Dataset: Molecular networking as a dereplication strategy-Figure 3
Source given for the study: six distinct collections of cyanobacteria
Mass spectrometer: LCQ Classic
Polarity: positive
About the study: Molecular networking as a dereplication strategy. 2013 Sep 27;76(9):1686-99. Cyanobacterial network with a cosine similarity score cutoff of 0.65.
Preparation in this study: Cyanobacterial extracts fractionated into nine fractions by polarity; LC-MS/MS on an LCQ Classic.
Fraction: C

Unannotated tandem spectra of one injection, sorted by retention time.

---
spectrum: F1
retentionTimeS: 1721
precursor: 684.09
ions:
  224.69: 1
  259.93: 1
  261.45: 2
  266.86: 3
  282.42: 1
  291.84: 2
  298.60: 3
  307.72: 3
  309.42: 5
  311.69: 2
  321.70: 3
  325.17: 1
  340.53: 1
  343.53: 1
  354.80: 9
  358.55: 29
  359.85: 3
  365.14: 7
  370.84: 2
  380.05: 3
  380.75: 2
  381.46: 55
  382.37: 3
  393.16: 1
  428.80: 100
  434.93: 1
  444.94: 2
  446.29: 2
  684.42: 2

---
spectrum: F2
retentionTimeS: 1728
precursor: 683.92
ions:
  190.85: 2
  240.75: 1
  268.95: 2
  281.10: 1
  282.87: 2
  291.92: 2
  307.44: 6
  312.01: 1
  324.89: 5
  341.05: 1
  346.10: 2
  354.78: 19
  358.50: 28
  365.35: 12
  381.37: 55
  382.38: 2
  412.61: 2
  428.82: 100
  441.35: 4
  567.21: 2
  640.16: 1
  650.81: 1

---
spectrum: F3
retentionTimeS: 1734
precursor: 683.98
ions:
  250.02: 1
  268.75: 2
  284.49: 2
  307.73: 3
  312.13: 3
  320.79: 2
  325.25: 2
  354.81: 12
  358.45: 15
  363.10: 1
  365.34: 6
  370.67: 1
  372.95: 1
  379.06: 2
  381.43: 56
  428.76: 100
  445.03: 1
  650.84: 1
  684.17: 5

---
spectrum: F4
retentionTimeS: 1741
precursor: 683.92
ions:
  249.57: 1
  284.70: 1
  291.63: 3
  294.73: 1
  298.48: 3
  307.62: 4
  325.07: 4
  325.70: 1
  342.21: 2
  354.78: 20
  357.25: 1
  357.95: 4
  358.60: 30
  365.18: 8
  380.91: 13
  381.51: 60
  382.63: 2
  397.80: 3
  428.76: 100
  435.17: 2
  439.28: 1
  474.96: 1
  553.35: 3
  624.91: 2

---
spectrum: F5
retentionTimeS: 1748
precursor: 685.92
ions:
  237.40: 2
  264.99: 3
  268.85: 4
  284.55: 11
  291.95: 2
  307.60: 9
  321.15: 5
  322.64: 3
  325.30: 6
  326.29: 5
  354.71: 17
  355.67: 12
  356.93: 8
  358.56: 18
  359.69: 16
  360.57: 13
  364.91: 9
  365.65: 7
  370.60: 3
  380.10: 3
  381.49: 49
  382.54: 39
  383.52: 48
  396.86: 2
  419.69: 4
  428.79: 71
  429.86: 100
  430.80: 73
  446.90: 3
  461.64: 2
  488.39: 3
  570.29: 3
  587.22: 4
  608.35: 3
  623.25: 4
  685.57: 10

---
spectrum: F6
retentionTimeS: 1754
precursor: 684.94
ions:
  224.65: 2
  238.49: 4
  247.71: 2
  261.19: 2
  291.69: 2
  293.01: 2
  298.71: 2
  305.84: 2
  307.65: 5
  322.53: 3
  324.90: 7
  326.11: 2
  341.60: 2
  354.73: 28
  355.92: 4
  357.94: 1
  358.63: 25
  359.59: 17
  365.19: 28
  366.11: 4
  368.57: 2
  378.67: 4
  381.45: 100
  382.52: 33
  397.26: 1
  399.33: 2
  412.95: 5
  428.16: 8
  428.77: 95
  429.84: 61
  441.38: 4
  447.02: 2
  488.76: 1
  489.85: 4
  548.37: 2
  616.37: 2

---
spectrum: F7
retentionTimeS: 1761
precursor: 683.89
ions:
  260.70: 2
  263.79: 4
  284.69: 6
  291.91: 2
  293.92: 3
  298.26: 2
  304.62: 2
  309.51: 2
  341.72: 5
  354.81: 16
  357.75: 6
  358.56: 46
  365.31: 8
  367.72: 2
  379.37: 1
  380.42: 11
  381.45: 91
  386.40: 1
  411.76: 5
  428.78: 100
  441.48: 8
  444.71: 4
  446.25: 1
  454.74: 1
  479.50: 1
  570.35: 2
  619.39: 2
  624.93: 2
  626.01: 1

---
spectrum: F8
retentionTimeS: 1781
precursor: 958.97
ions:
  505.59: 1
  531.46: 2
  571.95: 2
  576.95: 9
  588.89: 2
  633.60: 3
  648.81: 24
  661.90: 5
  679.80: 3
  680.99: 44
  716.98: 3
  754.18: 2
  780.29: 1
  789.52: 4
  792.15: 10
  796.09: 2
  798.06: 1
  822.63: 2
  857.22: 2
  885.29: 3
  898.56: 4
  899.35: 1
  911.17: 3
  923.52: 1
  926.55: 14
  927.26: 100
  927.93: 2
  935.84: 1
  941.20: 4
  957.35: 19
  959.32: 22

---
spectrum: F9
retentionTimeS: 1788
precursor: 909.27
ions:
  455.97: 1
  524.49: 2
  565.95: 2
  581.07: 2
  599.04: 2
  612.28: 1
  613.24: 3
  620.34: 2
  630.49: 18
  631.15: 100
  632.13: 10
  643.01: 1
  730.91: 2
  771.74: 2
  780.35: 2
  783.06: 1
  794.50: 1
  824.20: 1
  825.40: 1
  840.09: 2
  847.38: 2
  860.33: 1
  862.47: 3
  865.16: 2
  872.87: 1
  890.31: 1
  909.45: 21

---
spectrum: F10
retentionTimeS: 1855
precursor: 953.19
ions:
  555.02: 7
  556.10: 3
  593.47: 1
  594.21: 2
  595.00: 6
  595.68: 2
  596.30: 5
  615.10: 31
  616.14: 16
  627.17: 1
  627.90: 39
  628.94: 18
  673.89: 30
  674.94: 8
  893.22: 100
  894.19: 62

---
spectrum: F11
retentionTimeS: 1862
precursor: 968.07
ions:
  572.33: 2
  610.96: 1
  615.99: 1
  623.39: 2
  642.46: 2
  643.07: 100
  644.06: 35
  660.64: 1
  682.99: 2
  684.05: 3
  687.98: 2
  688.94: 98
  689.95: 28
  835.91: 1
  909.25: 5
  910.27: 3

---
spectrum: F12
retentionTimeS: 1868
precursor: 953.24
ions:
  555.05: 4
  555.93: 2
  565.56: 1
  592.27: 2
  594.29: 2
  595.19: 7
  596.11: 2
  615.17: 22
  616.13: 11
  627.90: 33
  628.93: 12
  673.92: 22
  674.96: 10
  893.21: 100
  894.23: 38
  907.00: 1
  920.45: 2

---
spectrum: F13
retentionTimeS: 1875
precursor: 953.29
ions:
  555.10: 7
  555.98: 3
  591.98: 2
  594.34: 2
  595.27: 6
  596.26: 4
  609.14: 1
  615.06: 32
  616.03: 15
  627.87: 40
  628.97: 20
  642.81: 1
  672.85: 1
  673.86: 30
  674.94: 14
  792.37: 1
  866.30: 1
  893.22: 100
  894.21: 63
  953.51: 1

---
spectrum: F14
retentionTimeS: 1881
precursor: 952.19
ions:
  525.20: 1
  555.02: 6
  593.33: 3
  594.54: 5
  595.32: 3
  615.09: 33
  627.88: 24
  673.07: 3
  673.98: 16
  890.92: 1
  893.19: 100
  920.39: 1

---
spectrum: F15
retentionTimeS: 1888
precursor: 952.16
ions:
  555.05: 5
  594.40: 4
  595.17: 5
  615.05: 29
  627.89: 28
  635.56: 1
  655.25: 1
  673.26: 5
  674.03: 13
  754.01: 1
  893.13: 100
  919.44: 2
  952.34: 1

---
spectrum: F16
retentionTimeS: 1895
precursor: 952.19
ions:
  497.41: 1
  555.12: 7
  593.63: 2
  594.68: 5
  595.41: 1
  608.91: 1
  615.08: 42
  627.30: 2
  627.96: 30
  673.24: 4
  673.96: 15
  893.17: 100
  918.52: 1
  919.38: 2
  952.25: 2

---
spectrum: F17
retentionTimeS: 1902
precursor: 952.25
ions:
  448.92: 1
  555.07: 7
  593.59: 2
  594.68: 9
  595.37: 2
  615.15: 30
  627.87: 26
  667.74: 2
  673.08: 2
  673.94: 16
  892.45: 4
  893.20: 100
  952.35: 4

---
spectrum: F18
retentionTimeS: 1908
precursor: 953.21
ions:
  555.03: 5
  556.09: 2
  593.85: 2
  595.09: 7
  596.22: 3
  615.10: 33
  616.11: 12
  627.90: 37
  628.99: 16
  673.91: 22
  674.94: 13
  866.14: 3
  893.23: 100
  894.23: 50

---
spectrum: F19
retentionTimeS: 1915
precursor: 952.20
ions:
  555.10: 7
  585.27: 1
  591.51: 3
  593.29: 2
  594.59: 4
  595.39: 3
  615.09: 33
  627.91: 29
  668.40: 1
  672.98: 1
  673.97: 16
  893.15: 100
  952.10: 1

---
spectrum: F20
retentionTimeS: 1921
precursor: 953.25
ions:
  525.22: 1
  555.04: 5
  556.07: 2
  565.77: 1
  570.37: 1
  592.75: 1
  593.69: 2
  595.05: 8
  595.99: 4
  596.71: 1
  608.49: 1
  615.11: 27
  616.09: 12
  627.94: 34
  628.96: 17
  643.04: 1
  673.04: 1
  673.93: 23
  674.95: 10
  821.16: 1
  866.02: 2
  893.24: 100
  894.23: 46
  907.15: 2
  951.54: 2
  953.32: 1

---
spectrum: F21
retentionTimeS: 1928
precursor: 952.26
ions:
  555.02: 6
  569.15: 1
  592.95: 2
  593.76: 2
  595.01: 4
  595.69: 2
  615.06: 30
  622.70: 1
  627.84: 28
  653.92: 1
  655.07: 1
  672.17: 1
  673.01: 2
  673.87: 13
  893.19: 100
  920.91: 1

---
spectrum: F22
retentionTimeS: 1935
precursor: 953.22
ions:
  555.03: 4
  555.92: 3
  588.18: 1
  594.42: 1
  595.14: 6
  596.20: 3
  615.10: 18
  616.11: 13
  627.32: 2
  627.94: 32
  628.99: 15
  642.99: 2
  673.87: 17
  674.98: 12
  866.27: 2
  893.22: 100
  894.21: 42
  907.28: 1

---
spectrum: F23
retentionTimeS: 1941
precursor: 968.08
ions:
  584.65: 1
  622.97: 2
  627.12: 1
  630.26: 1
  639.23: 1
  643.08: 100
  644.06: 31
  670.53: 1
  683.26: 5
  687.00: 2
  687.87: 2
  688.95: 97
  690.03: 22
  691.25: 2
  736.29: 1
  908.30: 1
  909.34: 9
  910.30: 3
  924.20: 1
  966.34: 1

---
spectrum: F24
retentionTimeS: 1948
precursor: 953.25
ions:
  555.00: 7
  556.21: 2
  588.09: 3
  594.24: 3
  595.00: 6
  596.04: 2
  614.48: 2
  615.19: 23
  616.15: 9
  626.98: 1
  627.93: 40
  628.96: 16
  643.03: 3
  673.38: 3
  674.01: 21
  675.00: 17
  866.23: 3
  892.51: 1
  893.22: 100
  894.20: 50
  907.19: 1
  951.66: 1

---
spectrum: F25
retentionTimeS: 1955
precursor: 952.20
ions:
  525.33: 1
  555.10: 6
  587.74: 1
  592.46: 3
  593.56: 1
  594.68: 7
  595.39: 5
  615.10: 38
  624.44: 1
  627.88: 24
  671.53: 1
  672.90: 2
  673.91: 17
  893.19: 100
  950.66: 5

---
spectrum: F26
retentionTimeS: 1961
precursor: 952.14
ions:
  525.26: 1
  555.12: 8
  568.03: 1
  593.51: 2
  594.55: 4
  595.17: 10
  608.25: 1
  614.48: 2
  615.15: 36
  627.86: 31
  654.25: 2
  654.95: 2
  672.90: 3
  673.92: 23
  792.84: 1
  892.22: 2
  893.13: 100
  902.09: 1
  923.36: 1
  950.57: 1
  952.18: 1

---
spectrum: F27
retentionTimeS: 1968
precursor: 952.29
ions:
  555.12: 8
  594.42: 5
  595.18: 7
  607.86: 1
  615.11: 31
  627.91: 31
  641.03: 1
  653.99: 1
  672.14: 1
  673.96: 21
  892.12: 4
  893.18: 100
  901.29: 2
  905.14: 1
  952.38: 3

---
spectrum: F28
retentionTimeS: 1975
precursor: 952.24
ions:
  555.02: 6
  568.17: 2
  594.94: 6
  615.11: 38
  627.87: 26
  653.97: 2
  665.72: 1
  671.88: 2
  673.82: 17
  817.46: 2
  892.47: 2
  893.17: 100
  919.13: 1
  933.22: 1
  952.32: 1

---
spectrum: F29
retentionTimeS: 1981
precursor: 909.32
ions:
  576.13: 1
  581.09: 1
  581.80: 2
  613.10: 3
  617.04: 2
  620.65: 2
  629.03: 4
  630.10: 14
  631.05: 100
  632.04: 10
  654.10: 1
  909.27: 25

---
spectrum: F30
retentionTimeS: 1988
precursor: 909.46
ions:
  587.26: 2
  588.26: 2
  599.09: 2
  613.11: 5
  622.25: 1
  628.93: 5
  630.14: 16
  631.08: 100
  632.12: 20
  909.32: 30

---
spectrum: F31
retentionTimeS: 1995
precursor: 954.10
ions:
  543.38: 1
  555.95: 4
  557.06: 2
  587.96: 3
  590.18: 2
  594.57: 5
  595.60: 3
  610.59: 2
  615.09: 8
  616.15: 14
  617.04: 8
  627.92: 6
  629.00: 33
  629.99: 11
  643.06: 60
  644.04: 23
  645.67: 1
  672.70: 1
  673.82: 12
  674.94: 100
  675.97: 38
  682.94: 2
  835.87: 1
  866.22: 2
  867.27: 2
  893.28: 12
  894.20: 89
  895.20: 36
  907.11: 7
  952.28: 2
  954.48: 4

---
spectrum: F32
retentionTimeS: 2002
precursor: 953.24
ions:
  543.27: 1
  555.04: 4
  588.11: 4
  593.45: 2
  595.31: 8
  596.99: 1
  606.46: 1
  615.10: 33
  616.11: 10
  627.23: 2
  627.98: 37
  628.95: 12
  642.34: 2
  643.06: 43
  656.31: 1
  673.09: 1
  673.94: 34
  675.01: 59
  893.20: 100
  894.21: 66
  910.21: 1
  934.76: 2
  953.22: 3

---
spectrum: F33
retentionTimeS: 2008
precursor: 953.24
ions:
  554.89: 4
  555.91: 2
  583.90: 1
  590.42: 1
  592.59: 1
  594.01: 2
  595.03: 6
  595.68: 1
  608.35: 1
  615.10: 35
  616.09: 15
  623.26: 1
  627.87: 31
  628.95: 18
  637.14: 1
  643.04: 56
  667.03: 2
  673.01: 2
  673.98: 37
  674.99: 72
  675.88: 1
  682.57: 1
  866.11: 4
  893.20: 100
  894.21: 52
  953.55: 2

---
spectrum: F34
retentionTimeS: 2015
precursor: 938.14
ions:
  555.06: 19
  575.82: 1
  579.83: 2
  585.97: 2
  589.81: 1
  590.68: 1
  592.73: 1
  593.76: 4
  594.98: 15
  596.03: 3
  601.18: 84
  627.04: 1
  627.88: 49
  659.39: 11
  660.02: 41
  660.88: 1
  668.30: 1
  690.09: 2
  795.63: 1
  829.24: 1
  879.17: 100
  904.91: 1
  905.55: 1
  922.01: 2

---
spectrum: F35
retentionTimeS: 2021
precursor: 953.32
ions:
  555.00: 2
  583.94: 1
  588.19: 2
  592.03: 1
  593.22: 2
  595.12: 6
  596.29: 1
  610.85: 1
  615.08: 25
  616.03: 12
  627.93: 24
  628.98: 14
  642.43: 2
  643.07: 77
  655.04: 3
  674.05: 33
  674.97: 100
  821.25: 1
  865.36: 2
  866.23: 3
  893.17: 75
  894.16: 57
  906.84: 4
  920.54: 1
  934.20: 1
  938.76: 1

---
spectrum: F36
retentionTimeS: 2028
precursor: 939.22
ions:
  525.25: 1
  555.05: 8
  555.99: 3
  556.71: 1
  565.96: 1
  569.06: 1
  574.07: 3
  592.31: 1
  593.73: 2
  594.46: 3
  595.26: 16
  596.28: 2
  601.15: 66
  602.22: 23
  622.98: 1
  627.90: 54
  628.93: 22
  632.94: 2
  636.22: 1
  659.17: 2
  660.00: 66
  661.00: 32
  662.17: 1
  821.16: 3
  852.22: 3
  879.18: 100
  880.21: 58
  907.05: 4
  911.44: 2
  938.93: 4

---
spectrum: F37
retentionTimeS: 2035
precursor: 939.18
ions:
  525.25: 2
  555.01: 7
  556.12: 5
  564.77: 1
  565.80: 2
  574.13: 1
  583.92: 1
  589.39: 1
  592.10: 2
  593.51: 1
  594.37: 6
  595.35: 11
  596.13: 3
  601.17: 70
  602.17: 20
  627.95: 63
  628.98: 28
  659.30: 1
  659.98: 75
  660.95: 25
  852.16: 2
  879.17: 100
  880.22: 55
  907.17: 3
  939.50: 2

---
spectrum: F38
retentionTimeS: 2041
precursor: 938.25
ions:
  555.17: 8
  564.85: 1
  593.68: 2
  594.29: 2
  595.13: 16
  601.14: 71
  627.98: 37
  659.06: 2
  659.92: 52
  865.05: 1
  878.58: 2
  879.19: 100

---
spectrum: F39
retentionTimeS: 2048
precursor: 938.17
ions:
  523.35: 1
  526.90: 2
  555.06: 12
  556.69: 1
  576.80: 1
  583.76: 1
  589.54: 2
  591.53: 2
  592.96: 1
  594.00: 6
  595.05: 9
  600.55: 1
  601.17: 81
  626.94: 2
  627.90: 48
  659.03: 2
  659.91: 83
  879.24: 100
  905.06: 2

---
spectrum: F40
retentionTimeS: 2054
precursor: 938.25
ions:
  525.18: 2
  555.06: 16
  557.31: 1
  565.09: 1
  591.90: 2
  593.32: 2
  594.27: 6
  595.13: 8
  600.47: 2
  601.10: 72
  627.94: 44
  629.45: 1
  659.95: 50
  879.16: 100
